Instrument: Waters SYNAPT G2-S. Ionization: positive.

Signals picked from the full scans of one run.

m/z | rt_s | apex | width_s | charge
321.131 | 100 | 1.2e4 | 76 | -
758.218 | 101 | 5.7e4 | 40 | 1
411.182 | 101 | 1.9e4 | 18 | -
906.255 | 101 | 1.9e4 | 49 | -
753.212 | 101 | 1.7e4 | 16 | 1
908.253 | 101 | 1.6e4 | 45 | 1
393.078 | 101 | 1.0e4 | 21 | -
321.058 | 102 | 7.1e5 | 25 | 1
305.084 | 102 | 4.5e5 | 24 | 1
684.199 | 102 | 8.8e4 | 51 | 1
610.181 | 102 | 8.6e4 | 24 | 1
832.234 | 102 | 4.6e4 | 38 | 1
831.219 | 102 | 3.5e4 | 14 | -
794.260 | 102 | 3.2e4 | 17 | 1
240.232 | 102 | 2.9e4 | 24 | 1
738.234 | 102 | 2.5e4 | 16 | 1
536.162 | 102 | 2.4e4 | 44 | 1
150.113 | 102 | 2.3e4 | 10 | -
806.235 | 102 | 1.6e4 | 19 | 1
871.708 | 102 | 1.4e4 | 43 | -
803.647 | 102 | 1.2e4 | 43 | -
855.165 | 102 | 1.0e4 | 31 | -
320.073 | 103 | 2.5e4 | 21 | -
358.367 | 103 | 1.8e4 | 74 | -
631.110 | 103 | 1.6e4 | 15 | 1
268.263 | 103 | 1.4e4 | 23 | -
822.328 | 103 | 1.4e4 | 15 | 1
304.100 | 103 | 1.0e4 | 24 | -
130.159 | 103 | 9.2e3 | 25 | -
779.260 | 104 | 9.3e4 | 10 | -
705.129 | 104 | 2.0e4 | 20 | -
441.296 | 104 | 1.3e4 | 34 | -
453.099 | 105 | 1.4e4 | 21 | 1
707.127 | 105 | 1.2e4 | 20 | 1
766.265 | 106 | 1.7e5 | 6 | 1
780.250 | 106 | 1.0e5 | 12 | 1
332.406 | 106 | 2.6e4 | 53 | -
538.161 | 106 | 9.3e3 | 28 | -
706.129 | 107 | 1.3e4 | 20 | -
214.253 | 107 | 9.9e3 | 26 | -
779.147 | 109 | 1.8e4 | 33 | -
437.125 | 109 | 1.2e4 | 21 | -
827.648 | 109 | 9.3e3 | 43 | -
781.145 | 110 | 1.2e4 | 20 | 1
230.248 | 111 | 4.2e4 | 99 | -
928.187 | 111 | 1.0e4 | 36 | 1
465.259 | 111 | 9.0e3 | 74 | -
780.147 | 112 | 1.3e4 | 34 | -
413.265 | 112 | 1.2e4 | 33 | 1
765.244 | 113 | 1.6e4 | 6 | -
853.165 | 113 | 1.3e4 | 34 | 1
927.184 | 114 | 9.7e3 | 36 | -
258.279 | 116 | 1.3e4 | 99 | -
766.245 | 117 | 1.3e5 | 4 | 1
751.229 | 122 | 7.5e5 | 23 | -
1117.329 | 122 | 2.8e4 | 18 | -
1118.332 | 128 | 1.9e4 | 23 | 1
537.485 | 128 | 1.0e4 | 87 | -
752.231 | 129 | 4.1e5 | 18 | 1
551.500 | 129 | 1.2e4 | 52 | -
182.191 | 137 | 1.3e5 | 20 | 1
279.093 | 137 | 1.2e4 | 39 | -
218.113 | 140 | 1.6e4 | 18 | 1
843.678 | 144 | 1.6e4 | 17 | 1
815.646 | 144 | 1.4e4 | 20 | 1
841.663 | 144 | 1.3e4 | 18 | 1
817.660 | 144 | 1.3e4 | 23 | 1
857.693 | 144 | 1.2e4 | 19 | 1
831.675 | 144 | 1.1e4 | 17 | 1
845.692 | 144 | 9.7e3 | 17 | 1
855.677 | 144 | 9.4e3 | 20 | -
827.646 | 144 | 9.2e3 | 18 | -
803.646 | 144 | 8.9e3 | 17 | 1
731.132 | 145 | 3.8e5 | 17 | 1
429.238 | 145 | 9.0e3 | 17 | -
1097.232 | 146 | 1.5e4 | 17 | 1
779.146 | 147 | 9.5e3 | 10 | 1
381.250 | 152 | 2.1e4 | 16 | 1
296.065 | 152 | 1.3e4 | 11 | -
409.280 | 152 | 1.2e4 | 18 | -
829.663 | 153 | 1.4e4 | 18 | -
751.229 | 154 | 1.7e5 | 7 | 1
715.158 | 158 | 5.5e4 | 5 | 1
270.956 | 159 | 1.5e4 | 11 | -
256.941 | 159 | 9.6e3 | 11 | -
948.868 | 159 | 9.4e3 | 6 | -
240.967 | 160 | 1.8e5 | 8 | 1
390.956 | 160 | 1.3e5 | 8 | 1
458.943 | 160 | 7.3e4 | 8 | 1
908.912 | 160 | 7.2e4 | 7 | 1
758.922 | 160 | 6.4e4 | 8 | 1
690.935 | 160 | 6.1e4 | 8 | 1
540.945 | 160 | 4.6e4 | 8 | 1
826.909 | 160 | 4.6e4 | 7 | 1
976.898 | 160 | 4.4e4 | 7 | 1
608.932 | 160 | 4.2e4 | 8 | 1
894.896 | 160 | 3.7e4 | 7 | 1
376.941 | 160 | 3.4e4 | 9 | -
158.964 | 160 | 2.9e4 | 9 | -
676.919 | 160 | 2.9e4 | 7 | -
